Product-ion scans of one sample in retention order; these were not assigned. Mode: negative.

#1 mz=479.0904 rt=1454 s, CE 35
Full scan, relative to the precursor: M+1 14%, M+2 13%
Peak	Product m/z	relative abundance
1	152.983	3
2	175.041	2
3	178.984	3
4	197.058	10
5	231.051	3
6	240.101	3
7	263.092	3
8	266.171	5
9	278.300	3
10	284.052	18
11	316.178	2
12	323.326	5
13	325.123	5
14	332.175	2
15	338.193	4
16	350.111	14
17	351.291	7
18	357.251	27
19	363.288	3
20	369.220	70
21	395.158	5
22	401.233	23
23	413.256	74
24	417.295	5
25	435.162	100
26	445.243	3
27	460.090	3
28	461.160	23

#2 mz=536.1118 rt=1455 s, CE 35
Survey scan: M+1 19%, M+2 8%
Peak	Product m/z	relative abundance
1	196.985	8
2	252.202	4
3	254.146	15
4	272.173	7
5	320.021	6
6	323.252	11
7	341.232	31
8	355.174	5
9	357.151	4
10	373.150	30
11	383.283	19
12	389.043	4
13	395.255	7
14	407.043	33
15	417.222	5
16	426.204	6
17	433.106	4
18	434.321	5
19	435.291	9
20	440.327	5
21	452.243	44
22	458.214	7
23	461.219	11
24	470.308	97
25	474.303	4
26	484.220	24
27	502.275	63
28	518.155	100

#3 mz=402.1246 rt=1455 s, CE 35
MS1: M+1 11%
Peak	Product m/z	relative abundance
1	127.965	7
2	197.002	4
3	253.049	8
4	266.033	5
5	271.082	5
6	285.890	52
7	309.286	23
8	309.932	5
9	313.847	5
10	323.342	5
11	324.279	7
12	356.109	100
13	357.173	23
14	358.107	60
15	366.230	6
16	368.271	4
17	370.424	12
18	383.093	29
19	384.137	46

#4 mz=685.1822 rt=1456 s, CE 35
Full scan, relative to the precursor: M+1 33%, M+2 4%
Peak	Product m/z	relative abundance
1	216.946	3
2	303.121	6
3	321.114	7
4	345.076	6
5	363.022	3
6	479.299	1
7	521.278	19
8	539.092	12
9	581.293	18
10	625.201	67
11	643.205	1
12	667.221	100

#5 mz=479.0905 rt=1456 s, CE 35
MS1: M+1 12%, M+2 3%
Peak	Product m/z	relative abundance
1	178.982	2
2	197.103	11
3	231.146	4
4	240.035	3
5	263.125	3
6	266.115	3
7	272.104	2
8	284.093	11
9	316.142	4
10	323.216	4
11	325.297	6
12	326.185	2
13	332.080	2
14	337.414	2
15	338.088	2
16	339.167	2
17	350.056	10
18	351.270	4
19	357.158	25
20	369.224	62
21	383.173	3
22	395.260	8
23	401.193	26
24	413.143	65
25	417.193	6
26	435.248	100
27	445.132	6
28	461.269	16

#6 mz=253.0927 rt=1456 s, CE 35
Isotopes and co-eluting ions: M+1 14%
Peak	Product m/z	relative abundance
1	87.913	1
2	114.851	6
3	130.051	4
4	136.912	1
5	146.978	2
6	156.973	3
7	165.054	3
8	193.133	4
9	195.078	2
10	197.901	1
11	207.085	100
12	207.988	1
13	209.100	9
14	221.088	3
15	233.017	7
16	233.967	2
17	235.045	2

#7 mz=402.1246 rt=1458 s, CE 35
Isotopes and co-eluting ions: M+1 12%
Peak	Product m/z	relative abundance
1	141.048	2
2	175.981	5
3	177.833	2
4	209.093	5
5	218.918	4
6	233.254	2
7	255.152	3
8	258.009	2
9	266.209	3
10	267.092	3
11	269.989	17
12	270.965	4
13	273.126	3
14	285.183	8
15	286.249	6
16	300.982	2
17	306.102	2
18	314.139	3
19	316.215	9
20	339.198	1
21	350.129	5
22	356.128	100
23	357.259	12
24	368.652	2
25	371.395	10
26	383.215	9
27	384.072	11
28	385.125	3

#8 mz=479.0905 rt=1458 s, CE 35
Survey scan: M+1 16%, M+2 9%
Peak	Product m/z	relative abundance
1	179.088	2
2	197.093	16
3	231.020	4
4	240.280	3
5	263.084	3
6	272.213	2
7	278.139	2
8	284.109	12
9	316.147	3
10	323.296	5
11	325.152	5
12	326.106	3
13	337.316	2
14	338.143	4
15	344.186	3
16	350.216	6
17	351.159	6
18	356.723	4
19	357.334	26
20	367.311	2
21	369.205	70
22	395.247	8
23	401.251	24
24	413.237	73
25	417.202	4
26	435.184	100
27	445.127	3
28	461.299	19

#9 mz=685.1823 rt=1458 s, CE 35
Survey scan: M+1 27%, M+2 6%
Peak	Product m/z	relative abundance
1	216.949	2
2	303.147	9
3	321.114	5
4	345.083	5
5	363.103	5
6	437.228	2
7	479.230	2
8	497.094	2
9	521.273	30
10	539.189	11
11	581.378	15
12	625.312	37
13	666.671	4
14	667.316	100

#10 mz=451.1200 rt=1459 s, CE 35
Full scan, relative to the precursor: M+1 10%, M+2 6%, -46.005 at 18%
Peak	Product m/z	relative abundance
1	405.137	100
2	433.261	1

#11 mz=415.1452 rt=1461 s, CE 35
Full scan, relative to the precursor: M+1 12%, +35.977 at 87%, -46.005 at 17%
Peak	Product m/z	relative abundance
1	253.042	1
2	283.109	2
3	299.247	2
4	329.299	1
5	339.121	4
6	341.422	2
7	369.290	100
8	371.141	2
9	397.273	4

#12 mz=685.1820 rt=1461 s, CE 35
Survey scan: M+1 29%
Peak	Product m/z	relative abundance
1	217.042	3
2	303.170	2
3	304.151	1
4	320.972	7
5	322.014	6
6	345.179	11
7	364.377	7
8	423.081	3
9	438.333	2
10	480.251	4
11	504.183	3
12	521.303	11
13	522.312	17
14	528.150	2
15	539.299	3
16	540.010	9
17	554.839	4
18	555.462	2
19	581.186	5
20	582.385	17
21	625.277	12
22	626.247	24
23	640.274	1
24	642.459	3
25	651.678	1
26	666.567	2
27	667.246	29
28	668.233	100

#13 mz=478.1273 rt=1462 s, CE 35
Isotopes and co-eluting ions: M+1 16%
Peak	Product m/z	relative abundance
1	139.013	4
2	157.006	22
3	161.051	9
4	173.111	3
5	174.900	18
6	198.954	5
7	201.093	8
8	217.040	26
9	259.083	5
10	275.146	4
11	277.170	39
12	278.142	4
13	287.188	13
14	301.090	12
15	319.183	22
16	337.130	100
17	338.189	10
18	355.056	6
19	356.760	5
20	415.268	7
21	417.153	21
22	427.195	12
23	432.174	3
24	441.208	5
25	445.281	8
26	446.234	3
27	459.273	33
28	460.367	8

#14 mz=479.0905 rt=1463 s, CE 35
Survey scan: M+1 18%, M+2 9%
Peak	Product m/z	relative abundance
1	197.029	11
2	231.049	5
3	263.032	5
4	266.182	2
5	272.232	2
6	284.144	16
7	323.232	4
8	325.242	3
9	326.179	3
10	344.247	3
11	350.077	11
12	351.164	5
13	357.248	20
14	358.336	4
15	369.216	51
16	370.224	12
17	383.252	3
18	395.238	6
19	401.135	25
20	402.279	5
21	413.193	73
22	414.197	14
23	417.103	5
24	435.177	100
25	436.179	17
26	445.161	5
27	461.134	20
28	462.144	4

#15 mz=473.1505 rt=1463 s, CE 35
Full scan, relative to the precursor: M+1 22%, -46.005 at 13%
Peak	Product m/z	relative abundance
1	133.147	7
2	212.166	6
3	225.150	5
4	265.174	7
5	269.160	9
6	270.311	4
7	292.151	13
8	303.741	17
9	305.952	6
10	325.989	6
11	339.204	6
12	340.181	14
13	341.008	13
14	342.182	53
15	359.225	9
16	383.441	7
17	385.417	11
18	387.059	4
19	389.244	23
20	395.386	6
21	415.167	18
22	427.123	87
23	429.303	32
24	439.131	12
25	453.230	28
26	454.509	8
27	455.273	100
28	458.431	4

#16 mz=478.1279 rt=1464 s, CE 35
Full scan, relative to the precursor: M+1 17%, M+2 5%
Peak	Product m/z	relative abundance
1	156.989	17
2	159.025	5
3	161.051	6
4	171.067	4
5	173.024	3
6	174.965	14
7	181.080	4
8	201.013	6
9	217.017	32
10	217.981	3
11	259.110	4
12	277.068	44
13	278.151	8
14	283.145	4
15	287.188	10
16	301.163	20
17	319.155	16
18	337.104	100
19	338.113	10
20	355.107	7
21	415.276	6
22	417.216	17
23	418.133	6
24	427.233	7
25	441.258	5
26	445.271	10
27	459.179	45
28	460.208	8

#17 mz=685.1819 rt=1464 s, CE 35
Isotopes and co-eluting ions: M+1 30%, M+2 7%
Peak	Product m/z	relative abundance
1	217.021	3
2	259.138	1
3	285.052	3
4	303.041	8
5	304.220	3
6	321.165	6
7	322.133	5
8	345.130	3
9	346.375	3
10	363.108	3
11	364.040	3
12	480.254	4
13	510.329	2
14	521.245	7
15	522.312	19
16	539.231	5
17	540.250	3
18	555.160	3
19	580.535	6
20	581.656	11
21	582.352	8
22	602.501	1
23	625.301	10
24	626.257	34
25	642.144	4
26	644.384	2
27	667.366	52
28	668.240	100

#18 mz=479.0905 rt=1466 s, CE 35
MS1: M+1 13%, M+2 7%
Peak	Product m/z	relative abundance
1	153.071	2
2	179.110	3
3	197.109	11
4	231.198	5
5	263.095	6
6	284.102	13
7	323.142	5
8	325.243	3
9	326.248	3
10	344.209	3
11	350.106	13
12	351.211	5
13	357.222	21
14	358.294	4
15	369.268	58
16	370.330	9
17	383.198	3
18	395.179	7
19	401.181	27
20	402.250	5
21	413.240	79
22	414.255	14
23	417.131	6
24	435.132	100
25	436.233	17
26	445.238	5
27	461.116	24
28	462.187	4

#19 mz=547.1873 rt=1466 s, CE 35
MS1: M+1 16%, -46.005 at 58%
Peak	Product m/z	relative abundance
1	372.221	4
2	416.035	3
3	417.888	3
4	455.153	28
5	460.167	18
6	462.025	12
7	463.443	7
8	475.916	9
9	500.425	18
10	501.244	100
11	513.297	4
12	529.219	20

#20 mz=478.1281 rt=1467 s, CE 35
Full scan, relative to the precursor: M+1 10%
Peak	Product m/z	relative abundance
1	139.022	13
2	155.026	6
3	156.983	19
4	161.099	11
5	165.877	5
6	174.958	17
7	177.113	5
8	201.040	11
9	217.112	30
10	219.032	5
11	258.916	8
12	275.054	8
13	277.083	47
14	278.056	9
15	283.235	7
16	287.175	17
17	301.177	18
18	302.215	11
19	319.060	23
20	337.170	100
21	338.111	25
22	355.145	4
23	417.224	9
24	441.392	14
25	445.310	5
26	446.317	7
27	459.238	34
28	460.243	15

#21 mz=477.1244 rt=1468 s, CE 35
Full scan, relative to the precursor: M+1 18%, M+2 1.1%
Peak	Product m/z	relative abundance
1	138.974	7
2	143.023	5
3	157.041	15
4	160.978	9
5	171.070	7
6	175.104	13
7	181.092	4
8	195.039	3
9	198.796	3
10	201.035	9
11	217.046	22
12	259.113	3
13	275.235	5
14	277.132	35
15	287.206	8
16	301.116	16
17	319.159	17
18	337.196	100
19	346.338	3
20	355.273	3
21	356.908	3
22	415.149	6
23	417.224	26
24	427.183	5
25	433.359	4
26	440.869	3
27	445.197	10
28	459.185	48

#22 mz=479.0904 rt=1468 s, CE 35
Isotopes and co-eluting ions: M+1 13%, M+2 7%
Peak	Product m/z	relative abundance
1	179.117	2
2	197.036	12
3	231.106	6
4	240.186	2
5	263.170	4
6	284.155	12
7	323.209	4
8	325.339	4
9	326.344	3
10	332.162	2
11	344.228	4
12	350.140	11
13	351.316	6
14	357.265	20
15	358.356	4
16	369.225	55
17	370.233	10
18	395.232	8
19	401.184	27
20	402.317	4
21	413.246	77
22	414.261	13
23	417.131	5
24	435.147	100
25	436.134	15
26	445.247	4
27	461.145	21
28	462.212	4

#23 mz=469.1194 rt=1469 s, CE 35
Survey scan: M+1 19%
Peak	Product m/z	relative abundance
1	217.074	4
2	225.197	20
3	287.220	2
4	306.123	8
5	319.280	2
6	333.383	4
7	335.389	3
8	338.190	4
9	339.219	48
10	340.092	20
11	342.057	10
12	348.327	2
13	354.203	2
14	368.173	2
15	378.172	8
16	379.239	1
17	380.949	4
18	385.145	39
19	395.168	1
20	411.165	6
21	422.834	76
22	423.482	7
23	425.216	100
24	428.767	9
25	450.179	7
26	451.317	9
27	459.960	3
28	460.824	14

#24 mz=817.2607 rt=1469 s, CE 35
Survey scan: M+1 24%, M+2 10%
Peak	Product m/z	relative abundance
1	430.830	60
2	477.230	32
3	478.798	26
4	581.641	100
5	691.508	85
6	798.873	26

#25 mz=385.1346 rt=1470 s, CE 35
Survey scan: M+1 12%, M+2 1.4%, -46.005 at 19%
Peak	Product m/z	relative abundance
1	339.171	100

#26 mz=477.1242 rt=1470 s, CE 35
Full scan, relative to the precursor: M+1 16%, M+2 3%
Peak	Product m/z	relative abundance
1	138.938	9
2	142.855	6
3	157.058	24
4	159.024	5
5	161.053	11
6	171.035	7
7	174.960	19
8	177.991	3
9	179.084	3
10	198.964	7
11	201.154	6
12	217.121	30
13	234.968	3
14	259.049	10
15	269.014	6
16	277.123	55
17	283.058	9
18	287.260	8
19	301.177	18
20	319.093	24
21	337.209	100
22	387.692	3
23	414.923	5
24	417.230	23
25	427.210	7
26	441.316	3
27	445.332	11
28	459.252	53

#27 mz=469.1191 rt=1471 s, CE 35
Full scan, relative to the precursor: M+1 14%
Peak	Product m/z	relative abundance
1	181.052	3
2	225.239	23
3	245.180	3
4	265.128	2
5	292.820	2
6	294.255	2
7	306.289	3
8	338.339	33
9	339.270	31
10	343.209	3
11	381.281	3
12	383.105	5
13	385.105	88
14	389.675	4
15	409.068	4
16	423.026	72
17	425.237	100
18	450.379	2
19	451.409	17

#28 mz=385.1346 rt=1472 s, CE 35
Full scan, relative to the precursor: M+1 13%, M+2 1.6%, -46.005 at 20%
Peak	Product m/z	relative abundance
1	339.151	100

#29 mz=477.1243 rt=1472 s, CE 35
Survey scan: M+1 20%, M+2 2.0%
Peak	Product m/z	relative abundance
1	138.986	4
2	140.984	3
3	142.876	2
4	148.891	3
5	155.173	2
6	157.067	12
7	158.972	5
8	161.091	11
9	171.127	6
10	174.967	10
11	180.097	2
12	180.979	5
13	191.228	2
14	201.019	4
15	217.102	22
16	223.066	3
17	259.026	5
18	277.130	44
19	283.280	2
20	287.109	9
21	301.111	16
22	319.082	30
23	337.220	100
24	417.198	21
25	427.161	14
26	441.468	2
27	445.260	7
28	459.314	41

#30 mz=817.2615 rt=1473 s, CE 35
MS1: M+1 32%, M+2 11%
Peak	Product m/z	relative abundance
1	433.154	70
2	452.280	30
3	477.349	84
4	479.419	99
5	533.827	84
6	573.292	71
7	772.181	45
8	799.616	100

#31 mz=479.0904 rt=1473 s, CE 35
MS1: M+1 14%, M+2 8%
Peak	Product m/z	relative abundance
1	197.014	11
2	198.098	5
3	284.029	11
4	285.175	9
5	323.214	5
6	326.211	6
7	351.165	13
8	352.243	10
9	357.198	7
10	358.225	18
11	359.279	10
12	369.159	44
13	370.218	54
14	371.255	12
15	395.233	5
16	396.270	5
17	401.084	11
18	402.157	25
19	403.206	10
20	413.235	37
21	414.215	69
22	415.292	12
23	418.031	6
24	435.198	8
25	436.153	100
26	437.161	65
27	462.149	24
28	463.071	12

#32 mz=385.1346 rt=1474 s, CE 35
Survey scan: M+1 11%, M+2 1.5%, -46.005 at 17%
Peak	Product m/z	relative abundance
1	339.150	100

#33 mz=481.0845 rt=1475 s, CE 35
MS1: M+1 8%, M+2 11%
Peak	Product m/z	relative abundance
1	197.034	14
2	198.167	5
3	284.042	12
4	285.160	9
5	326.262	6
6	351.127	13
7	352.158	10
8	357.241	9
9	358.280	15
10	359.261	8
11	369.250	40
12	370.247	53
13	371.275	10
14	395.276	5
15	396.255	6
16	401.219	11
17	402.289	26
18	403.302	10
19	413.222	41
20	414.196	72
21	415.239	11
22	418.163	5
23	435.085	8
24	436.159	100
25	437.279	59
26	446.268	6
27	462.152	23
28	463.186	12

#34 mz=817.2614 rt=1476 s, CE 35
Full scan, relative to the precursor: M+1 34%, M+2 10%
Peak	Product m/z	relative abundance
1	318.997	41
2	497.298	27
3	513.233	29
4	612.196	100
5	637.448	27
6	693.206	45
7	716.550	100
8	717.509	92
9	733.399	34
10	752.657	25
11	771.025	61
12	798.584	57

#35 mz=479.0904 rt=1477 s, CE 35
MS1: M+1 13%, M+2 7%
Peak	Product m/z	relative abundance
1	197.101	10
2	198.064	4
3	231.148	6
4	232.155	6
5	284.093	12
6	285.148	7
7	326.224	7
8	351.197	14
9	352.177	7
10	357.291	9
11	358.249	17
12	359.326	9
13	369.264	46
14	370.304	54
15	371.294	10
16	396.272	8
17	401.168	10
18	402.189	28
19	403.183	12
20	413.262	45
21	414.221	68
22	415.222	14
23	435.312	11
24	436.192	100
25	437.227	62
26	446.236	6
27	462.189	23
28	463.180	14

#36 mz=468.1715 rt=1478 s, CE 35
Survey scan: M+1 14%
Peak	Product m/z	relative abundance
1	145.117	4
2	161.064	9
3	207.242	27
4	239.843	5
5	254.067	7
6	306.086	5
7	309.180	5
8	335.994	7
9	339.274	100
10	341.247	26
11	345.376	5
12	347.941	5
13	353.288	3
14	376.100	15
15	377.968	6
16	394.042	16
17	405.884	10
18	424.461	6
19	441.137	20
20	445.068	4
21	449.245	4
22	450.335	21
23	458.484	9

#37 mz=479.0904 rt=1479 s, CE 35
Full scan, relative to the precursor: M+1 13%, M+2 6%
Peak	Product m/z	relative abundance
1	179.008	2
2	197.073	10
3	231.087	7
4	240.202	3
5	262.957	5
6	272.126	4
7	284.142	13
8	307.873	1
9	323.268	6
10	325.281	7
11	326.206	5
12	332.074	2
13	344.257	2
14	350.047	14
15	351.237	5
16	357.257	25
17	360.209	2
18	367.270	2
19	369.283	73
20	383.226	2
21	395.204	6
22	401.129	30
23	413.209	91
24	417.225	5
25	435.126	100
26	445.224	4
27	461.147	24

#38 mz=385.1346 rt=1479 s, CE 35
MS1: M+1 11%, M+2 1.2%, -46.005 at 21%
Peak	Product m/z	relative abundance
1	339.237	2
2	340.449	15
3	341.182	100
4	369.159	1

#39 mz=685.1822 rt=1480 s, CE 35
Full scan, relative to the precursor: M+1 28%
Peak	Product m/z	relative abundance
1	217.127	2
2	303.066	4
3	320.986	4
4	345.070	10
5	363.087	4
6	497.217	1
7	521.249	22
8	526.839	1
9	539.155	9
10	580.607	1
11	581.308	18
12	589.251	6
13	625.206	6
14	666.655	12
15	667.313	100

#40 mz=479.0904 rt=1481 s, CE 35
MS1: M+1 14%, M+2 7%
Peak	Product m/z	relative abundance
1	153.047	3
2	179.097	1
3	197.102	11
4	231.106	5
5	240.158	2
6	263.052	4
7	266.090	2
8	272.205	3
9	284.174	12
10	316.067	2
11	323.200	6
12	325.257	6
13	326.092	4
14	331.946	2
15	344.222	3
16	350.190	8
17	351.279	6
18	357.288	27
19	367.169	3
20	369.205	70
21	383.168	3
22	395.273	8
23	401.182	31
24	413.286	72
25	417.162	4
26	435.125	100
27	445.262	7
28	461.134	21

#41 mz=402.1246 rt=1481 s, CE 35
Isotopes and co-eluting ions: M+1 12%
Peak	Product m/z	relative abundance
1	129.110	16
2	159.868	8
3	168.940	22
4	193.833	16
5	199.053	18
6	231.167	19
7	270.141	7
8	272.139	34
9	273.209	65
10	279.180	15
11	306.079	89
12	310.052	31
13	314.849	4
14	321.275	20
15	323.111	70
16	324.248	43
17	326.165	5
18	327.748	10
19	340.333	32
20	356.051	14
21	357.328	23
22	358.241	55
23	367.068	100
24	368.249	28
25	384.429	41

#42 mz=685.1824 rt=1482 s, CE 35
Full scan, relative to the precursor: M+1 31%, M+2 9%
Peak	Product m/z	relative abundance
1	241.229	1
2	302.897	3
3	321.146	14
4	345.123	10
5	497.048	1
6	503.169	2
7	521.269	29
8	527.235	1
9	539.120	9
10	581.284	18
11	589.109	3
12	593.447	2
13	625.342	1
14	667.173	100

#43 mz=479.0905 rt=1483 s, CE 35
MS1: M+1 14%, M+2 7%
Peak	Product m/z	relative abundance
1	153.064	2
2	179.004	2
3	197.021	13
4	231.091	5
5	240.039	3
6	263.034	5
7	266.143	2
8	284.075	18
9	308.330	1
10	316.080	3
11	323.203	6
12	325.270	6
13	326.043	3
14	332.047	2
15	344.251	5
16	350.032	10
17	351.149	5
18	357.237	24
19	367.111	1
20	369.296	65
21	383.118	1
22	395.206	5
23	401.239	26
24	413.250	73
25	417.204	7
26	435.158	100
27	445.277	6
28	461.107	21

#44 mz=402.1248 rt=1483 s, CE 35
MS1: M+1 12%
Peak	Product m/z	relative abundance
1	136.997	24
2	152.957	5
3	195.970	28
4	203.099	11
5	220.129	10
6	240.128	47
7	248.067	9
8	273.113	32
9	280.144	4
10	296.763	5
11	306.247	7
12	312.327	23
13	313.995	12
14	323.064	4
15	324.178	18
16	328.244	46
17	340.267	21
18	356.035	37
19	367.778	75
20	372.339	8
21	384.451	100

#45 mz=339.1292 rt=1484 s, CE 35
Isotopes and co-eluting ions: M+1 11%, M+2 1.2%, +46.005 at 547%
Peak	Product m/z	relative abundance
1	100.895	2
2	112.963	1
3	159.026	1
4	160.954	8
5	162.039	2
6	207.066	100
7	208.055	44
8	233.085	2
9	293.192	1

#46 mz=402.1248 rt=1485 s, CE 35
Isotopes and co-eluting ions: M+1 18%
Peak	Product m/z	relative abundance
1	171.972	69
2	203.103	20
3	237.946	25
4	315.255	35
5	358.133	24
6	368.023	20
7	372.448	100
8	384.202	51

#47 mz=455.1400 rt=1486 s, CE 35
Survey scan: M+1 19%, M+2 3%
Peak	Product m/z	relative abundance
1	240.851	1
2	305.303	1
3	339.262	100
4	363.235	2
5	409.133	17
6	410.038	4
7	411.274	2
8	436.988	1

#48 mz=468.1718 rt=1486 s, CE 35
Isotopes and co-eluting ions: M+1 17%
Peak	Product m/z	relative abundance
1	261.171	2
2	295.177	1
3	312.189	2
4	335.331	3
5	339.242	100
6	352.261	3
7	352.980	2
8	354.050	7
9	363.160	1
10	367.953	3
11	376.208	5
12	382.420	12
13	394.432	3
14	424.181	3
15	430.315	1
16	450.152	21

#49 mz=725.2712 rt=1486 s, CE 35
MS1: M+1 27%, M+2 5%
Peak	Product m/z	relative abundance
1	306.237	2
2	351.885	2
3	383.231	1
4	384.937	8
5	487.441	1
6	502.797	5
7	533.231	9
8	620.785	2
9	645.306	9
10	663.072	3
11	681.239	2
12	704.333	53
13	705.410	100

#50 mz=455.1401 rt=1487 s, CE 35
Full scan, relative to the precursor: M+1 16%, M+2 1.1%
Peak	Product m/z	relative abundance
1	305.278	3
2	333.318	1
3	339.163	100
4	382.227	2
5	409.227	6
6	410.322	2
7	411.300	3
8	437.162	1

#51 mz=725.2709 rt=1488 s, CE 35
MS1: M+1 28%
Peak	Product m/z	relative abundance
1	251.153	1
2	383.229	11
3	384.246	12
4	385.251	7
5	400.990	2
6	516.516	4
7	517.253	12
8	591.098	6
9	592.254	2
10	593.205	7
11	625.149	4
12	662.871	2
13	668.200	6
14	704.541	33
15	705.479	100
16	707.465	1

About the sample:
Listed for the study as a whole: Petroselinum crispum, blank sample
Mass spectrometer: LTQ-FT (Thermo Fisher Scientific)
Run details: cultivar: Paramount; treatment: cultivation shelf grown; tissue: root; organism: Petroselinum crispum
Title: LC-MS analysis of parsley
